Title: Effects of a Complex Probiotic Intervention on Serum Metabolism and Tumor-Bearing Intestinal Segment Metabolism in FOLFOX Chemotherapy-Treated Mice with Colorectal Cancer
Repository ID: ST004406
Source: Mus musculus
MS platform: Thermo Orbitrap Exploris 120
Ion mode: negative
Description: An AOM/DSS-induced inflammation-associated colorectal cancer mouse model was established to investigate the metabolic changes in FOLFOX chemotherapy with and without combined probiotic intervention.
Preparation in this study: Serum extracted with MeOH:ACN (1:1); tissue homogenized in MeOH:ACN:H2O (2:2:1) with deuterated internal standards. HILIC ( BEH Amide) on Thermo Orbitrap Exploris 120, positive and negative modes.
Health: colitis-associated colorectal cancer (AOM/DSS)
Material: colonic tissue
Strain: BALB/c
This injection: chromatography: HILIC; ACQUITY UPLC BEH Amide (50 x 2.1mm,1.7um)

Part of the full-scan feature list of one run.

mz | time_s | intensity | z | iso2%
302.100 | 223 | 1.1e6 | - | -
211.996 | 223 | 6.9e5 | - | -
253.049 | 223 | 5.6e5 | - | -
187.108 | 223 | 5.1e5 | - | -
293.175 | 223 | 4.6e5 | 1 | -
338.097 | 223 | 4.3e5 | - | -
114.019 | 223 | 4.1e5 | - | -
210.053 | 223 | 3.8e5 | - | -
131.082 | 223 | 3.7e5 | - | -
228.063 | 223 | 3.7e5 | - | -
317.001 | 223 | 2.8e5 | - | -
156.005 | 223 | 1.6e5 | - | -
324.092 | 223 | 6.4e5 | - | -
146.965 | 223 | 5.7e5 | - | -
130.050 | 223 | 4.0e5 | - | -
431.142 | 223 | 3.5e5 | - | -
180.054 | 223 | 3.4e5 | - | -
85.029 | 223 | 2.3e5 | - | -
101.024 | 224 | 2.1e6 | - | -
296.050 | 224 | 1.1e6 | - | -
425.129 | 224 | 7.9e5 | - | -
572.181 | 224 | 6.7e5 | - | -
231.061 | 224 | 5.4e5 | - | -
594.164 | 224 | 4.2e5 | - | -
600.177 | 224 | 2.7e5 | - | -
227.043 | 224 | 2.5e5 | - | -
275.098 | 224 | 2.4e5 | - | -
457.134 | 224 | 2.4e5 | - | -
156.030 | 224 | 2.1e5 | - | -
236.029 | 224 | 1.8e5 | - | -
666.140 | 225 | 1.6e6 | - | -
688.121 | 225 | 1.5e6 | - | -
361.100 | 225 | 1.3e6 | - | -
217.046 | 225 | 1.0e6 | - | -
135.980 | 225 | 9.9e5 | - | -
640.184 | 225 | 8.6e5 | - | -
409.161 | 225 | 7.9e5 | - | -
299.025 | 225 | 7.6e5 | - | -
411.078 | 225 | 6.7e5 | - | -
626.133 | 225 | 6.6e5 | - | -
708.186 | 225 | 5.6e5 | - | -
336.049 | 225 | 4.6e5 | - | -
230.066 | 225 | 4.1e5 | - | -
380.057 | 225 | 4.1e5 | - | -
556.162 | 225 | 4.0e5 | - | -
257.005 | 225 | 3.3e5 | - | -
78.959 | 225 | 3.3e5 | - | -
320.054 | 225 | 3.1e5 | - | -
152.995 | 225 | 2.9e5 | - | -
239.033 | 225 | 2.3e5 | - | -
181.985 | 225 | 2.3e5 | - | -
520.189 | 225 | 2.1e5 | - | -
166.014 | 225 | 1.8e5 | - | -
331.263 | 225 | 1.8e5 | - | -
405.064 | 225 | 2.0e6 | 1 | -
151.056 | 225 | 1.8e6 | - | -
134.049 | 225 | 1.5e6 | - | -
552.117 | 225 | 1.5e6 | 1 | -
574.099 | 225 | 1.3e6 | 1 | 6
191.019 | 225 | 1.2e6 | - | -
107.066 | 225 | 9.8e5 | - | -
399.056 | 225 | 9.4e5 | 1 | -
327.107 | 225 | 9.3e5 | - | -
558.131 | 225 | 9.0e5 | - | -
331.054 | 225 | 8.3e5 | - | -
305.044 | 225 | 8.2e5 | 1 | -
580.113 | 225 | 6.9e5 | - | -
136.964 | 225 | 6.5e5 | - | -
243.061 | 225 | 6.5e5 | - | -
467.058 | 225 | 6.0e5 | - | -
642.102 | 225 | 5.6e5 | - | -
293.098 | 225 | 5.4e5 | - | -
147.042 | 225 | 5.3e5 | - | -
636.093 | 225 | 4.8e5 | - | -
488.160 | 225 | 4.8e5 | - | -
568.091 | 225 | 4.6e5 | - | -
596.083 | 225 | 4.4e5 | - | -
590.072 | 225 | 4.3e5 | - | -
789.153 | 225 | 4.2e5 | - | -
245.970 | 225 | 3.7e5 | - | -
811.136 | 225 | 3.6e5 | - | -
421.038 | 225 | 3.4e5 | - | -
484.115 | 225 | 3.1e5 | - | -
299.112 | 225 | 2.9e5 | - | -
404.088 | 225 | 2.5e5 | - | -
536.062 | 225 | 2.3e5 | - | -
320.091 | 225 | 2.3e5 | - | -
209.029 | 225 | 2.2e5 | - | -
817.149 | 225 | 2.1e5 | - | -
602.094 | 225 | 1.9e5 | - | -
833.120 | 225 | 1.9e5 | - | -
183.970 | 225 | 1.8e5 | - | -
226.995 | 225 | 1.7e5 | - | -
327.058 | 225 | 1.7e5 | - | -
805.126 | 225 | 1.6e5 | - | -
500.088 | 225 | 1.6e5 | - | -
771.129 | 225 | 1.6e5 | - | -
343.075 | 226 | 2.0e6 | - | -
359.043 | 226 | 1.1e6 | - | -
228.048 | 226 | 7.5e5 | - | -
